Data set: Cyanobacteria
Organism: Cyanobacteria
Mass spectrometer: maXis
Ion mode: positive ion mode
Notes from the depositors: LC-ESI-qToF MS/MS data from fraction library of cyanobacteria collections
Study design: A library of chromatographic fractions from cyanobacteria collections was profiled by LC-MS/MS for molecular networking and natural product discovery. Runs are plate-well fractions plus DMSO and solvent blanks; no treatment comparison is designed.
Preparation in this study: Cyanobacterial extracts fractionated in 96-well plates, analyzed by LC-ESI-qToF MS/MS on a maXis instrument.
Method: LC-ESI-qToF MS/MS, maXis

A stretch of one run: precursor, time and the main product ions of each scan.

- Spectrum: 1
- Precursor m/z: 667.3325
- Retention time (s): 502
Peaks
550.255	0.29
563.273	0.44
564.263	0.43
591.262	0.53
593.278	0.45
609.264	0.32
617.232	0.34
621.342	0.44
622.347	0.36
665.332	1.00

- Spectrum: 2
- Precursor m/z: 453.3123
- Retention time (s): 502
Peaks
171.075	0.11
183.130	0.12
273.030	0.12
293.142	0.10
305.709	0.10
371.797	0.10
413.184	1.00
414.186	0.40
415.184	0.12
421.265	0.35

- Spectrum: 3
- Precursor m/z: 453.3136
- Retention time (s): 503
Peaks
273.026	0.11
413.185	1.00
414.188	0.34
415.153	0.12
417.144	0.15
421.270	0.24
422.276	0.11
451.225	0.11
451.295	0.07
451.328	0.07

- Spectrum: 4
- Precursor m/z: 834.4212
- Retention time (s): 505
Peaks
190.079	0.13
224.111	0.12
291.210	0.11
362.263	0.46
363.267	0.28
394.013	0.12
442.189	0.90
443.188	0.25
444.190	1.00
445.198	0.16

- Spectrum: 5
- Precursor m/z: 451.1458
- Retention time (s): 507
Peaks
192.021	0.06
251.050	0.06
273.021	0.08
413.185	0.51
414.187	0.12
415.152	1.00
416.159	0.13
417.150	0.67
418.154	0.12
419.144	0.07

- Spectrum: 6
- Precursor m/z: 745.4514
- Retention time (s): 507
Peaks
273.029	0.09
321.059	0.08
341.204	0.08
355.226	1.00
355.283	0.08
356.233	0.36
412.295	0.11
413.185	0.49
605.313	0.08
743.469	0.15

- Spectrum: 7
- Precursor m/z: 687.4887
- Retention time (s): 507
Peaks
180.094	0.06
243.135	0.05
291.200	0.06
322.962	0.06
355.227	1.00
356.233	0.27
357.234	0.07
501.118	0.06
655.810	0.06
684.434	0.11

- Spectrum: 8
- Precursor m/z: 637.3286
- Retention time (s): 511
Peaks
147.116	0.32
187.015	0.30
295.107	0.31
337.021	0.50
393.084	0.87
394.087	0.32
525.182	0.33
581.243	1.00
582.255	0.40
635.409	0.77

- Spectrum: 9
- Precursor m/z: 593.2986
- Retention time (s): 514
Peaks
451.233	0.31
505.221	0.40
533.256	1.00
545.270	0.29
547.230	0.60
548.238	0.33
560.277	0.91
561.274	0.48
590.405	0.48
591.261	0.78

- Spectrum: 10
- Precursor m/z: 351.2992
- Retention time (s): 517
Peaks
95.086	0.26
109.097	0.25
121.097	0.18
166.108	0.15
167.144	0.14
275.278	0.24
311.295	0.40
320.712	0.16
333.275	0.42
349.185	1.00

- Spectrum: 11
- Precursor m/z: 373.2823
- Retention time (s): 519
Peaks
128.072	0.93
134.103	0.85
141.022	0.80
273.050	0.83
286.060	0.80
308.869	0.85
318.279	0.96
336.309	0.83
358.897	0.87
371.169	1.00

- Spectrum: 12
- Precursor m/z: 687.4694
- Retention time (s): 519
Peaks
192.101	0.46
193.082	0.60
221.116	0.54
227.202	0.56
329.100	0.55
359.255	0.59
429.304	0.76
455.310	1.00
456.319	0.56
685.417	0.69

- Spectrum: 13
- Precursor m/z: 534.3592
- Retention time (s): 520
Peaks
205.083	0.17
261.144	0.15
292.184	0.78
293.188	0.16
381.238	0.19
387.214	0.34
388.213	0.20
405.222	1.00
406.256	0.28
407.239	0.17

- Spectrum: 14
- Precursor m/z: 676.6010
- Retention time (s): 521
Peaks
259.114	0.07
291.168	0.08
333.282	0.08
348.271	0.09
351.285	1.00
357.785	0.08
374.206	0.06
494.907	0.07
503.914	0.07
673.425	0.06

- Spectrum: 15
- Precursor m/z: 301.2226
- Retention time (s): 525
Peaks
166.180	0.05
202.185	0.05
239.237	0.09
240.240	0.19
257.248	0.44
258.250	1.00
259.249	0.15
273.192	0.05
276.260	0.09
299.315	0.04

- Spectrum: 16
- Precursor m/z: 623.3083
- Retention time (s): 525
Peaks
477.230	0.69
531.243	0.96
533.251	0.62
549.243	0.70
551.266	0.79
560.237	1.00
605.273	0.96
620.433	0.65
621.291	0.65
621.419	0.65

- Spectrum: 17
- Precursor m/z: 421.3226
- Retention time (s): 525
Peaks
295.194	1.00
296.192	0.25
313.206	0.33
331.214	0.21
341.201	0.17
359.205	0.18
360.218	0.19
385.049	0.41
387.048	0.26
419.273	0.18

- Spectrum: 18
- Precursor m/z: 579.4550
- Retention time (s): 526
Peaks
239.238	0.04
300.173	0.04
301.210	1.00
301.268	0.04
301.750	0.03
302.212	0.26
422.243	0.04
493.068	0.04
577.339	0.07
577.386	0.06

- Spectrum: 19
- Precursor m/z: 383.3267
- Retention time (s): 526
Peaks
109.103	0.15
145.104	0.15
197.846	0.16
295.194	1.00
313.204	0.50
314.200	0.36
324.180	0.17
380.280	0.15
381.265	0.16
381.293	0.25

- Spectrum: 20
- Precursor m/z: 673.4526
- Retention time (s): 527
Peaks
415.171	0.26
421.304	0.22
455.305	0.25
539.372	0.20
543.302	0.26
544.294	0.22
585.340	0.47
670.188	0.25
670.416	0.24
671.439	1.00

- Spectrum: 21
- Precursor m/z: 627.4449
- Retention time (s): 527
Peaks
173.133	0.42
259.130	0.60
295.197	0.38
301.209	1.00
357.234	0.48
429.295	0.90
430.298	0.47
511.336	0.42
624.283	0.37
625.401	0.73

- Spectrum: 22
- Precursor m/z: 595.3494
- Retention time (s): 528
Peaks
295.193	1.00
296.195	0.42
301.212	0.72
313.203	0.42
467.273	0.46
537.287	0.44
538.288	0.31
551.431	0.42
566.291	0.28
567.317	0.31

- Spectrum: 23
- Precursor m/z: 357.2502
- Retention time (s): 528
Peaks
106.077	0.45
152.998	0.42
153.129	0.51
199.144	0.50
276.223	0.42
313.206	0.53
315.127	0.61
355.197	0.51
355.223	0.42
355.275	1.00

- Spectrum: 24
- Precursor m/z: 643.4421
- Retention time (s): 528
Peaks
128.065	0.35
245.166	0.39
335.290	0.59
429.292	1.00
469.252	0.41
490.283	0.46
511.348	0.41
640.452	0.43
641.223	0.37
641.406	0.74

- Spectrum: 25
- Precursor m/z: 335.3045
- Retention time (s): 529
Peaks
257.245	0.43
276.218	0.58
284.185	0.34
285.727	0.35
295.196	0.91
303.236	0.35
313.199	1.00
317.218	0.55
331.211	0.61
333.274	0.35

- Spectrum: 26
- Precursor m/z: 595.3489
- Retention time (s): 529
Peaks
295.196	0.73
409.244	0.44
421.211	0.45
440.684	0.44
479.272	0.52
480.230	0.46
505.229	0.57
533.259	0.51
537.282	1.00
593.276	0.51

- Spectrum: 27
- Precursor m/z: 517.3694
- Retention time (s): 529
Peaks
205.083	0.27
239.238	0.15
245.148	0.19
333.203	0.16
371.221	0.35
373.236	0.13
387.214	0.34
389.229	1.00
390.236	0.26
515.322	0.16

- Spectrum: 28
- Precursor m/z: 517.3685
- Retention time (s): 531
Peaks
205.080	0.29
245.152	0.23
371.217	0.81
372.219	0.31
387.215	0.15
389.230	1.00
390.230	0.36
401.272	0.15
500.338	0.16
515.347	0.16

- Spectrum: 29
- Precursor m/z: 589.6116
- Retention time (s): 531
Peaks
121.107	0.18
135.117	0.18
461.244	0.20
505.226	0.25
533.253	1.00
534.247	0.20
546.289	0.20
565.229	0.24
571.579	0.22
587.414	0.31

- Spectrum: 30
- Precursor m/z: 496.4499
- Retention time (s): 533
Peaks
167.125	0.19
331.275	0.21
332.288	0.27
333.246	0.27
340.781	0.26
341.292	0.19
351.255	0.31
362.918	0.14
487.937	0.15
494.562	1.00
